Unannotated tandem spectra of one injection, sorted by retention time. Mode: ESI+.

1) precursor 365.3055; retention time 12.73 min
masses <- c(365.3014, 256.2172, 146.1097, 147.1169, 349.2008, 252.8836, 264.2657, 149.0277, 131.0852, 325.0331, 105.0702, 247.2384, 159.1200, 133.0992, 226.9467, 229.1948, 259.1243, 299.2756, 95.0848, 363.2748, 219.2126, 294.8952, 143.0539)
heights <- c(100, 9, 8, 8, 7, 7, 7, 7, 7, 6, 6, 6, 5, 5, 5, 5, 5, 5, 4, 4, 4, 4, 4)

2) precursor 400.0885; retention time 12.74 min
masses <- c(310.3109, 184.0755, 397.2884, 371.7466, 352.2122, 382.2664, 341.2802, 398.1995, 389.7432, 295.1584, 380.2535, 294.1848, 380.7426, 371.2449, 389.2509, 356.9528, 179.0854, 381.7451, 384.0740, 167.0207, 258.0042, 151.0144, 185.0791, 245.1048, 311.0923, 381.2321, 354.2919, 203.0195)
heights <- c(100, 34, 26, 17, 17, 16, 16, 16, 15, 15, 15, 15, 14, 14, 14, 13, 13, 13, 12, 12, 12, 12, 12, 12, 12, 12, 12, 11)

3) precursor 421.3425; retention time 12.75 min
masses <- c(421.3409, 172.1151, 318.0057, 204.0844, 116.0521, 400.0922, 364.8009, 382.0746, 390.2491, 264.2688, 384.0582, 112.0426, 415.1792, 216.9173, 371.2510, 351.9619, 389.7539, 247.2092, 296.1370, 371.8901, 173.1182, 419.2986, 158.9694, 244.0807, 175.1495, 221.0314, 300.0000, 399.2444)
heights <- c(100, 43, 33, 29, 23, 22, 18, 15, 15, 14, 14, 14, 14, 13, 13, 13, 13, 13, 12, 12, 12, 11, 11, 11, 11, 11, 11, 11)

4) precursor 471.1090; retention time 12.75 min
masses <- c(471.1028, 172.1142, 468.4570, 165.0895, 289.1172, 125.1031, 337.9389, 147.0759, 128.1487, 150.1278, 276.1565, 469.3103, 174.0792, 336.9276, 116.0538, 143.1681, 433.2812, 398.2390, 116.0723, 158.9644, 135.0024, 402.2843, 319.9260, 467.5314, 270.9754, 226.9556, 468.3726, 383.3175)
heights <- c(100, 18, 16, 11, 11, 10, 10, 10, 9, 9, 9, 9, 8, 8, 8, 8, 8, 8, 8, 8, 8, 8, 7, 7, 7, 7, 7, 6)

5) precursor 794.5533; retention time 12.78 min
masses <- c(725.5522, 542.4883, 726.5622, 184.0754, 543.4919, 794.5528, 666.4748, 727.5535, 146.9821, 791.6334, 502.4927, 216.9291, 542.5502, 287.0434, 421.3375, 253.2030, 250.8776, 185.0759, 667.4808, 611.5972, 660.5918, 792.4203, 522.5120, 614.6475, 698.5278, 544.4923, 638.6544, 134.9989)
heights <- c(100, 76, 71, 51, 36, 33, 28, 19, 16, 16, 14, 11, 11, 11, 10, 10, 10, 9, 9, 9, 9, 9, 9, 9, 9, 9, 8, 8)

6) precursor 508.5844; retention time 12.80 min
masses <- c(508.5791, 464.5157, 464.3527, 447.2728, 150.1328, 208.0725, 177.0564, 191.0835, 159.9722, 506.2246, 324.2908, 479.7279, 172.1115, 124.1234, 172.0450, 256.3007, 270.3076, 465.2108, 493.0220, 494.4460, 506.4624, 207.0632, 264.0651, 381.3331, 465.3267, 505.4201, 469.2545, 506.5919)
heights <- c(100, 11, 10, 10, 10, 10, 9, 9, 8, 8, 8, 8, 7, 7, 7, 7, 7, 7, 7, 7, 7, 6, 6, 6, 6, 6, 6, 6)

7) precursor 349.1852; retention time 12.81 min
masses <- c(349.1852, 184.0738, 264.2632, 306.2462, 265.2714, 202.0310, 147.0011, 104.1075, 158.9569, 125.0008, 107.0850, 98.9819, 166.0627, 343.2780, 246.1247, 256.2589, 347.2999, 123.1188, 280.8895, 129.9915, 283.1621, 265.1302, 263.8841, 252.2760, 234.1230, 311.2398)
heights <- c(100, 67, 50, 17, 16, 15, 14, 14, 13, 13, 13, 12, 12, 11, 10, 10, 10, 9, 9, 7, 7, 7, 7, 7, 5, 5)

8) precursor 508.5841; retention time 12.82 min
masses <- c(508.5811, 467.2008, 356.1149, 116.0539, 184.0788, 315.1635, 173.0777, 214.1506, 380.2342, 306.8806, 172.1104, 254.0620, 374.9247, 441.2912, 465.4041, 352.2049, 506.1129, 284.3289, 240.0341, 469.2417, 506.5832, 467.2435, 135.0002, 212.2415, 469.2053, 506.3279, 506.4713, 448.2247)
heights <- c(100, 12, 10, 10, 9, 9, 9, 9, 8, 8, 8, 7, 7, 7, 7, 7, 7, 7, 6, 6, 6, 6, 6, 6, 6, 6, 6, 6)

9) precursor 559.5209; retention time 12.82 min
masses <- c(559.5186, 233.0170, 205.0521, 167.9969, 173.1353, 509.6516, 151.0780, 521.1500, 380.2653, 226.9468, 294.9330, 184.0734, 423.9479, 460.2621, 530.7025, 252.1496, 196.1205, 475.3053, 541.4108, 544.5085, 556.4713, 540.4064, 335.2191, 521.3864, 353.9063, 354.8954, 517.2819, 285.9251)
heights <- c(100, 20, 18, 15, 14, 13, 13, 13, 13, 12, 12, 12, 12, 12, 12, 11, 11, 11, 11, 11, 11, 10, 10, 10, 10, 10, 10, 9)

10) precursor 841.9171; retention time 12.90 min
masses <- c(184.0743, 841.9236, 779.5886, 431.1669, 837.6895, 838.6818, 839.6744, 776.5547, 471.0900, 438.2701, 528.9165, 487.3081, 777.5560, 217.1054, 226.9547, 351.1565, 682.6719, 270.9694, 261.1244, 523.6205, 658.5962, 146.9845, 667.4872, 766.5575, 793.5334, 150.1267, 200.9494, 433.3616)
heights <- c(100, 20, 19, 16, 16, 15, 13, 13, 12, 11, 11, 11, 11, 11, 10, 10, 10, 9, 9, 9, 9, 9, 9, 9, 9, 9, 9, 9)

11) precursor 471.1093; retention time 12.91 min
masses <- c(471.1042, 172.1168, 431.1590, 116.0521, 200.9515, 190.1549, 174.1089, 306.2708, 195.1240, 227.0740, 433.1696, 432.1628, 356.8665, 137.0998, 243.9721, 117.8783, 169.0614, 173.1176, 253.9796, 210.9215, 431.2816, 152.1145, 312.2836, 450.4734, 286.0350, 201.9520, 336.9297, 431.3353)
heights <- c(100, 29, 24, 21, 17, 10, 8, 8, 8, 8, 7, 7, 7, 6, 6, 6, 6, 6, 6, 6, 6, 6, 6, 6, 6, 5, 5, 5)

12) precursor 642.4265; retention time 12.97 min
masses <- c(642.4231, 640.5836, 640.4324, 639.5380, 175.0312, 172.1154, 638.3779, 283.2586, 291.2702, 601.5361, 284.2604, 489.4933, 585.6265, 227.0727, 268.0287, 359.2011, 504.4398, 617.4385, 247.1656, 270.9789, 471.1084, 150.1260, 640.3959, 285.2827, 599.4780, 287.2458, 345.2662, 639.3828)
heights <- c(100, 11, 9, 7, 6, 6, 6, 6, 6, 6, 6, 6, 6, 5, 5, 5, 5, 5, 5, 5, 5, 5, 5, 5, 5, 5, 5, 5)

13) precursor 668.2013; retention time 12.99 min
masses <- c(464.1108, 465.1107, 466.1075, 172.1161, 668.1951, 345.1062, 468.1063, 462.1159, 386.1609, 263.0686, 665.4581, 462.3395, 397.2313, 465.9324, 232.9128, 388.1451, 467.1077, 346.1297, 150.1288, 354.1722, 283.2561, 591.3864, 142.0109, 200.9971, 665.9327, 129.9575, 176.0622, 225.0291)
heights <- c(100, 26, 21, 12, 9, 8, 7, 7, 6, 6, 6, 6, 5, 5, 5, 5, 5, 5, 4, 4, 4, 4, 4, 4, 4, 4, 4, 4)

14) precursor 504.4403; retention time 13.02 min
masses <- c(504.4376, 172.1148, 158.9746, 302.1438, 172.9895, 266.9678, 270.9849, 496.6794, 465.3143, 169.1236, 226.9533, 282.2857, 502.8546, 174.1083, 465.4088, 184.8907, 204.0816, 173.9902, 178.0802, 311.0506, 487.3913, 397.3069, 356.2128, 432.9904, 461.3774, 486.3945, 312.8291, 502.3683)
heights <- c(100, 27, 16, 15, 14, 12, 12, 12, 11, 11, 10, 10, 10, 10, 10, 10, 10, 10, 10, 10, 10, 9, 9, 9, 9, 9, 9, 9)

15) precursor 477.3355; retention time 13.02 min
masses <- c(475.3218, 475.0990, 118.0469, 477.3351, 173.1194, 474.1062, 439.1267, 116.0510, 135.0018, 250.1817, 270.9746, 168.0822, 436.2058, 174.1164, 256.3035, 172.1144, 474.4125, 274.9115, 439.1911, 458.3686, 310.3090, 411.3607, 271.0250, 417.2993, 461.2986, 466.3452, 408.3268, 217.0994)
heights <- c(100, 80, 42, 30, 21, 20, 18, 18, 18, 14, 14, 14, 13, 13, 12, 11, 10, 10, 10, 9, 8, 8, 8, 8, 8, 8, 7, 7)

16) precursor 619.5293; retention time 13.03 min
masses <- c(619.5251, 540.0028, 264.2669, 477.9911, 558.0149, 206.0064, 324.2592, 617.4700, 617.5154, 333.9518, 475.9945, 322.2445, 150.1257, 604.6059, 331.9595, 393.9691, 415.9725, 478.9835, 395.9811, 617.3125, 559.9955, 323.2528, 330.0400, 457.9788, 333.0077, 616.5729, 302.1820, 563.3755)
heights <- c(100, 54, 29, 24, 23, 22, 20, 19, 18, 16, 16, 16, 15, 15, 14, 13, 13, 12, 12, 12, 12, 11, 11, 11, 10, 10, 10, 10)

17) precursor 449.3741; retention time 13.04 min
masses <- c(449.3699, 167.9928, 447.3739, 311.3115, 169.9899, 128.9523, 95.0888, 176.0597, 172.1236, 140.0675, 280.2615, 383.9458, 135.0018, 381.2986, 184.0898, 193.1609, 447.2589, 105.0662, 191.1718, 243.9381, 310.3146, 446.3605, 250.0370, 387.3185, 223.0870, 323.1454, 417.2710, 226.9552)
heights <- c(100, 14, 8, 7, 6, 6, 5, 5, 5, 5, 5, 5, 4, 4, 4, 4, 4, 4, 4, 4, 4, 4, 4, 4, 3, 3, 3, 3)

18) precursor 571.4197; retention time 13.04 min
masses <- c(571.4163, 569.4573, 287.1415, 568.5927, 569.3845, 352.8965, 214.1246, 283.2563, 135.0986, 150.1310, 175.1156, 309.9846, 343.0330, 204.0788, 504.4314, 173.0727, 487.3212, 543.3255, 532.1343, 214.1566, 256.2526, 119.0524, 501.4055, 373.3122, 540.8372, 217.0760, 233.2198, 534.0597)
heights <- c(100, 21, 11, 11, 7, 6, 6, 6, 6, 6, 6, 6, 5, 5, 5, 5, 5, 5, 5, 5, 5, 5, 5, 5, 5, 5, 5, 5)

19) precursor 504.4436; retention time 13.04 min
masses <- c(504.4384, 172.1156, 116.0554, 501.3759, 173.1151, 457.1212, 439.1366, 173.9955, 114.1253, 264.2733, 501.3366, 226.2190, 463.3354, 184.8905, 256.3004, 372.2862, 441.1310, 118.0470, 320.1402, 334.1309, 461.3401, 361.7483, 436.3431, 465.3258, 502.4297, 202.1643, 274.1531, 102.0929)
heights <- c(100, 96, 14, 13, 13, 11, 8, 7, 7, 7, 7, 7, 7, 6, 6, 6, 6, 6, 6, 5, 5, 5, 5, 5, 5, 5, 5, 5)

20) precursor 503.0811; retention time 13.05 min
masses <- c(172.1158, 116.0534, 503.0739, 173.1180, 174.1109)
heights <- c(100, 15, 13, 12, 3)

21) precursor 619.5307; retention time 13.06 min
masses <- c(619.5275, 540.0038, 617.5021, 477.9880, 617.5763, 206.0090, 455.9838, 324.2542, 475.9902, 204.9734, 319.2683, 321.2471, 557.1714, 617.3006, 150.1282, 393.9733, 413.9771, 267.1792, 495.9955, 352.9465, 264.2671, 602.5754, 616.4307, 616.4777, 574.5070, 228.9787, 616.5518, 242.9267)
heights <- c(100, 11, 8, 7, 7, 6, 6, 6, 5, 5, 5, 5, 5, 5, 4, 4, 4, 4, 4, 4, 4, 4, 4, 4, 4, 3, 3, 3)

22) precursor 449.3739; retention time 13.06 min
masses <- c(449.3729, 167.9935, 447.3343, 447.3647, 310.3111, 299.2003, 263.2382, 277.1599, 169.1366, 429.2013, 298.1581, 433.3591, 241.1270, 408.2867, 411.2881, 434.4826, 410.1950, 245.2391, 267.1662, 386.2852, 428.1918, 447.1850, 185.8871, 445.3183, 381.2908, 408.3188, 159.1152, 406.3267)
heights <- c(100, 13, 11, 11, 9, 9, 8, 8, 8, 8, 7, 7, 7, 6, 6, 6, 6, 6, 6, 6, 6, 6, 6, 6, 5, 5, 5, 5)

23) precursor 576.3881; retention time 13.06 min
masses <- c(576.3846, 537.4242, 136.1113, 533.4849, 574.5323, 140.1389, 535.4016, 574.6263, 226.1891, 119.0871, 539.3248, 328.1950, 516.4543, 217.1024, 348.2758, 574.4524, 530.4279, 573.4840, 172.1157, 445.4359, 538.4147, 267.2671, 509.3690, 519.3983, 524.5361, 429.3580, 536.4077, 275.1491)
heights <- c(100, 10, 9, 9, 9, 8, 8, 7, 7, 7, 7, 7, 7, 7, 7, 7, 6, 6, 6, 6, 6, 6, 6, 6, 6, 6, 6, 6)

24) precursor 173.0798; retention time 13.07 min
masses <- c(173.0789, 135.1032, 160.1159, 171.5235)
heights <- c(100, 10, 7, 5)

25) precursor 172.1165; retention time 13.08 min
masses <- c(145.0726, 116.0532)
heights <- c(100, 66)

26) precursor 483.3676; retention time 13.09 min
masses <- c(483.3626, 480.5489, 172.1158, 481.5475, 196.1068, 481.4543, 131.1720, 254.2844, 139.0573, 135.0015, 381.3104, 319.2222, 417.2833, 264.0914, 116.0510, 204.0921, 465.1557, 219.7850, 228.2200, 242.2837, 173.0779, 137.1395, 453.2828, 97.1159, 244.2304, 442.2956, 481.3635, 109.1068)
heights <- c(100, 29, 21, 19, 19, 18, 12, 12, 12, 12, 11, 11, 11, 10, 10, 10, 10, 10, 10, 10, 10, 9, 9, 9, 9, 9, 9, 9)

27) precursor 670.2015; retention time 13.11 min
masses <- c(466.1105, 464.1100, 468.1066, 467.1161, 670.1978, 172.1148, 668.1954, 465.1139, 150.1267, 116.0533, 128.1430, 263.0305, 668.5225, 469.1081, 245.0576, 667.6172, 236.9938, 434.1232, 200.9692, 668.6130, 329.2596, 466.1907, 281.0414, 311.1104, 470.0975, 284.2621, 232.9936, 666.6348)
heights <- c(100, 68, 30, 29, 27, 26, 20, 16, 12, 8, 7, 6, 5, 5, 5, 5, 5, 5, 5, 5, 4, 4, 4, 4, 4, 4, 4, 4)

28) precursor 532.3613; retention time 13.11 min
masses <- c(532.3574, 530.4648, 371.7604, 148.1134, 471.1400, 298.2441, 471.1088, 140.1413, 226.9489, 530.5398, 530.7902, 530.3328, 309.1722, 494.3241, 360.3341, 465.2217, 529.3790, 200.9466, 298.2132, 491.3186, 259.9294, 311.9394, 463.2391, 270.9727, 383.3690, 464.3105, 525.2796, 488.1080)
heights <- c(100, 18, 7, 6, 6, 6, 6, 5, 5, 5, 5, 5, 5, 5, 5, 5, 5, 5, 5, 5, 4, 4, 4, 4, 4, 4, 4, 4)

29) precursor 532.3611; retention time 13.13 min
masses <- c(532.3566, 465.2207, 519.4887, 250.9061, 465.9282, 172.1143, 226.9476, 417.3601, 462.3438, 326.8955, 404.9115, 500.3717, 530.4589, 489.4080, 529.4323, 431.2196, 490.2027, 279.0249, 471.2486, 475.4052, 329.2412, 200.9522, 273.2245, 393.9776, 530.5467, 468.3757, 494.1410, 130.1641)
heights <- c(100, 12, 11, 10, 10, 9, 9, 9, 8, 8, 8, 8, 8, 7, 7, 7, 7, 7, 7, 7, 7, 7, 7, 7, 7, 7, 6, 6)

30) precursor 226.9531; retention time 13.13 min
masses <- c(208.1645, 167.1777, 186.1068, 184.2058, 158.9670, 182.0942, 161.9746, 225.1366)
heights <- c(100, 79, 79, 73, 71, 71, 68, 40)

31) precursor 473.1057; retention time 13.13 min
masses <- c(471.1057, 473.1023, 172.1151, 471.2474, 200.9490, 116.0540, 270.9750, 471.3302, 471.3701, 173.1244, 310.3068, 240.2346, 117.0543, 136.1089, 162.0366, 336.9230, 438.7906, 470.2814, 430.2861, 301.2173, 174.1122, 305.1921, 336.9814, 424.3292, 118.0577, 433.3672, 134.9990, 210.0697)
heights <- c(100, 69, 60, 34, 32, 28, 18, 16, 16, 12, 11, 11, 11, 9, 9, 9, 9, 9, 9, 8, 8, 8, 8, 8, 8, 7, 7, 7)

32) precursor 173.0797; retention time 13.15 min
masses <- c(173.0768, 145.0795, 135.1020, 160.1040, 134.0963)
heights <- c(100, 10, 9, 8, 8)

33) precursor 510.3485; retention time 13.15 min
masses <- c(508.5782, 510.3411, 508.4828, 508.4079, 471.1049, 135.0059, 508.3441, 185.1225, 243.2855, 442.3410, 151.0559, 500.4204)
heights <- c(100, 50, 8, 6, 5, 4, 4, 3, 3, 3, 3, 3)

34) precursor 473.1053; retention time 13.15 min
masses <- c(473.1040, 471.1039, 172.1152, 116.0513, 200.9503, 174.1093, 270.9777, 135.0020, 471.2410, 219.1095, 417.3647, 471.4706, 128.1465, 173.1164, 471.3266, 114.0358, 118.0468, 471.4039, 432.3732, 470.2582, 166.9898, 117.0532, 218.9122, 186.1175, 208.0725, 268.0215, 286.0211, 306.0965)
heights <- c(100, 87, 45, 33, 32, 16, 14, 13, 12, 10, 9, 8, 8, 8, 8, 7, 7, 7, 7, 7, 7, 7, 7, 6, 6, 6, 6, 6)

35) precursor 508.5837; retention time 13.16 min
masses <- c(508.5802, 506.4691, 492.5449, 471.1029, 363.2672, 285.3330, 256.3028, 459.2890, 189.8667, 499.3525, 372.3817, 506.5757, 242.0578, 489.9557, 505.4392, 369.9662, 244.9802, 151.1318, 490.3302, 506.4030, 242.2808, 438.3361, 478.5256, 206.0993, 466.3232, 442.8643, 464.0912, 464.3870)
heights <- c(100, 8, 5, 4, 4, 4, 4, 4, 4, 4, 4, 3, 3, 3, 3, 3, 3, 3, 3, 3, 3, 3, 3, 3, 3, 3, 3, 3)

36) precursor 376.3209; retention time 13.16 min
masses <- c(376.3157, 167.9917, 255.1766, 226.9437, 357.1559, 335.2518, 243.9456, 198.9567, 317.2832, 262.0800, 374.3544)
heights <- c(100, 15, 14, 11, 11, 10, 9, 8, 8, 7, 5)

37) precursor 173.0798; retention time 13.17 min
masses <- c(173.0790, 159.1051, 135.1008)
heights <- c(100, 11, 9)

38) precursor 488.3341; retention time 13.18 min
masses <- c(488.3304, 226.9535, 486.3881, 485.3459, 486.2321, 123.0417, 346.0953, 446.3206, 451.3229, 440.3596, 90.9792, 150.1256, 486.4427, 352.9087, 420.8764, 400.3633, 450.0344, 135.1170, 158.9649, 270.9791, 282.9716, 486.4778, 216.9323, 450.3257, 485.4069, 129.9893, 422.8753, 448.3893)
heights <- c(100, 26, 16, 15, 12, 11, 11, 11, 11, 11, 11, 11, 10, 10, 10, 10, 10, 9, 9, 9, 9, 9, 9, 9, 9, 8, 8, 8)

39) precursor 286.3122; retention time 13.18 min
masses <- c(286.3090, 284.2956, 152.0974, 158.9671, 268.2961, 272.1401, 202.8978, 283.1189, 283.8528, 271.2413, 284.2418, 271.1266, 186.9930)
heights <- c(100, 43, 14, 11, 11, 10, 9, 9, 9, 9, 8, 8, 6)

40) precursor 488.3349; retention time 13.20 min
masses <- c(488.3347, 352.8955, 486.4088, 226.9462, 486.5008, 354.8959, 158.9647, 485.2938, 420.3380, 200.9551, 218.9244, 194.9547, 470.3769, 179.1070, 259.1119, 167.9920, 189.1301, 447.3029, 470.3337, 471.1757, 180.0858, 237.9361, 281.0267, 282.0285, 437.3416, 485.3901, 216.9236, 302.0506)
heights <- c(100, 25, 22, 19, 18, 16, 16, 16, 15, 15, 15, 15, 14, 14, 14, 14, 14, 14, 14, 14, 13, 13, 13, 13, 13, 13, 13, 13)

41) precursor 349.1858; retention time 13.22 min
masses <- c(349.1834, 264.2662, 184.0691, 347.3322, 125.0009, 333.2728, 347.1959, 302.8742, 185.0766, 337.1753, 306.2710, 240.9663)
heights <- c(100, 11, 10, 9, 7, 6, 5, 5, 5, 5, 4, 3)

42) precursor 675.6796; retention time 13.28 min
masses <- c(338.3415, 184.0721, 339.3427, 321.3174, 303.3015, 270.9757, 150.1277, 137.1301, 265.2502, 340.3529, 525.3657, 200.9520, 174.1082, 469.1032, 468.0935, 672.1805, 191.1799, 128.1419, 609.5075, 123.1143, 198.1830, 673.4928, 185.0765, 116.0564, 178.1705, 226.9591, 192.1801, 151.1433)
heights <- c(100, 34, 22, 17, 11, 8, 8, 7, 6, 6, 6, 5, 5, 5, 5, 4, 4, 4, 4, 4, 4, 4, 4, 4, 4, 4, 4, 4)

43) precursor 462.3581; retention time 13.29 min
masses <- c(462.3546, 166.0834, 166.0875, 393.3022, 459.4260, 460.3627, 254.2431, 459.3748, 460.3284, 444.9572, 445.3435, 167.0903, 319.1190, 319.2561, 428.7273, 460.3458, 222.1338, 423.2765, 425.2606, 200.1517, 209.1104, 233.1347, 136.1090, 172.1157, 207.1122, 397.2316, 460.3935, 276.1371)
heights <- c(100, 2, 2, 2, 2, 2, 2, 1, 1, 1, 1, 1, 1, 1, 1, 1, 1, 1, 1, 1, 1, 1, 1, 1, 1, 1, 1, 1)

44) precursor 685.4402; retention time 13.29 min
masses <- c(685.4338, 150.1283, 184.0732, 346.3151, 617.5166, 683.6583, 683.4697, 670.8984, 683.7328, 497.0698, 360.3187, 409.7759, 375.2025, 271.0283, 620.5293, 644.0428, 471.2489, 526.1053, 347.3187, 229.1469, 640.5576, 352.1081, 480.1296, 428.2165, 473.2643, 464.1208, 481.9148, 345.9362)
heights <- c(100, 10, 4, 3, 3, 3, 3, 3, 3, 3, 3, 2, 2, 2, 2, 2, 2, 2, 2, 2, 2, 2, 2, 2, 2, 2, 2, 2)

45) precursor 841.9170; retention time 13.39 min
masses <- c(841.9195, 838.6780, 184.0742, 839.6978, 270.9726, 839.6591, 837.6823, 807.4102, 778.5996, 174.0877, 179.1664, 604.4088, 776.5522, 189.1628, 706.6312, 836.0421, 129.1489, 176.1442, 226.9536, 840.0865, 637.3381, 650.4477, 173.0755, 642.6749, 708.5423, 242.9320, 642.6244, 839.6776)
heights <- c(100, 33, 28, 23, 23, 19, 18, 18, 17, 17, 16, 16, 16, 15, 15, 15, 15, 14, 14, 14, 14, 14, 14, 13, 13, 13, 13, 13)

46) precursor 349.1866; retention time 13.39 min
masses <- c(349.1833, 164.1470, 237.0190, 150.1313, 184.0774, 116.1046, 236.0610, 136.1136, 270.2785, 347.1321, 238.9686, 308.2175, 308.2909, 264.2692, 340.0941)
heights <- c(100, 9, 9, 9, 9, 8, 7, 7, 6, 6, 5, 5, 5, 5, 4)

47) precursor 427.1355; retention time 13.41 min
masses <- c(128.1443, 172.1140, 129.1470, 318.0077, 427.1345, 394.1468, 116.0532, 204.0874, 226.9510, 363.1839, 208.0727, 170.0982, 395.1637, 396.1432, 148.0262, 167.0106, 276.1436, 190.0672, 234.0428, 186.1367, 386.0700, 218.0740, 296.8982, 312.8397, 189.0616, 364.1899, 222.9532, 158.9610)
heights <- c(100, 68, 30, 23, 20, 20, 17, 15, 14, 12, 10, 9, 9, 9, 9, 9, 9, 9, 8, 8, 8, 8, 8, 8, 7, 7, 7, 7)

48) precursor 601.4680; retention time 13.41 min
masses <- c(601.4641, 599.4790, 150.1306, 171.1145, 180.9788, 441.1452, 559.5886, 123.1123, 236.0543, 254.0696, 483.3751, 315.1955, 174.0401, 264.2660, 362.9342, 239.2548, 268.9322, 442.1559, 193.0005, 427.1340, 173.1187, 226.9578, 422.8671, 206.1023, 265.9575, 173.0726, 337.2849, 348.3278)
heights <- c(100, 10, 8, 3, 3, 3, 3, 3, 3, 3, 3, 3, 3, 3, 3, 3, 3, 3, 3, 3, 3, 3, 3, 3, 3, 2, 2, 2)

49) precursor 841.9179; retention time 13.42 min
masses <- c(841.9164, 184.0743, 702.8547, 473.1053, 838.6587, 839.7064, 777.5429, 837.6683, 430.8975, 810.6140, 818.5775, 226.9859, 654.6187, 174.0821, 226.1801, 244.9711, 369.2625, 781.5789, 156.1394, 836.9341, 471.3439, 524.8187, 164.1399, 178.1558, 214.9524, 471.0952, 501.3563, 706.6266)
heights <- c(100, 71, 29, 28, 25, 24, 23, 23, 22, 20, 19, 18, 18, 18, 18, 18, 18, 17, 17, 16, 16, 16, 16, 16, 16, 16, 16, 16)

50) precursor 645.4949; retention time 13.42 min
masses <- c(645.4865, 150.1272, 643.4365, 226.9499, 313.2708, 642.4908, 239.1224, 284.2653, 409.2563, 278.0651, 311.1453, 128.1444, 512.8604, 606.4556, 534.4735, 574.4306, 202.9828, 630.6033, 574.4926, 585.4536, 197.9784, 249.1534, 133.0453, 431.3645, 602.9564, 626.4123, 643.5968, 173.0791)
heights <- c(100, 27, 19, 16, 13, 13, 13, 13, 12, 12, 11, 11, 11, 11, 10, 10, 10, 10, 10, 10, 10, 10, 9, 9, 9, 9, 9, 9)

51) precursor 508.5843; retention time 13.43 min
masses <- c(508.5782, 506.4774, 505.4484, 213.1559, 196.1234, 184.8845, 464.3629, 441.8687, 414.4301, 164.0176, 226.9560, 155.1810, 242.9259, 245.9471, 255.2850, 469.3456, 488.3189, 257.2986, 474.3950, 505.4986, 172.1079, 175.1446, 270.3154, 411.3365, 467.3443, 150.1277, 479.3450, 271.1561)
heights <- c(100, 6, 5, 4, 3, 3, 3, 3, 3, 3, 3, 2, 2, 2, 2, 2, 2, 2, 2, 2, 2, 2, 2, 2, 2, 2, 2, 2)

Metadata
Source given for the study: mixed oral bacterial isolates
Mass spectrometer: maXis
Sample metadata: material: biofilm extract
Data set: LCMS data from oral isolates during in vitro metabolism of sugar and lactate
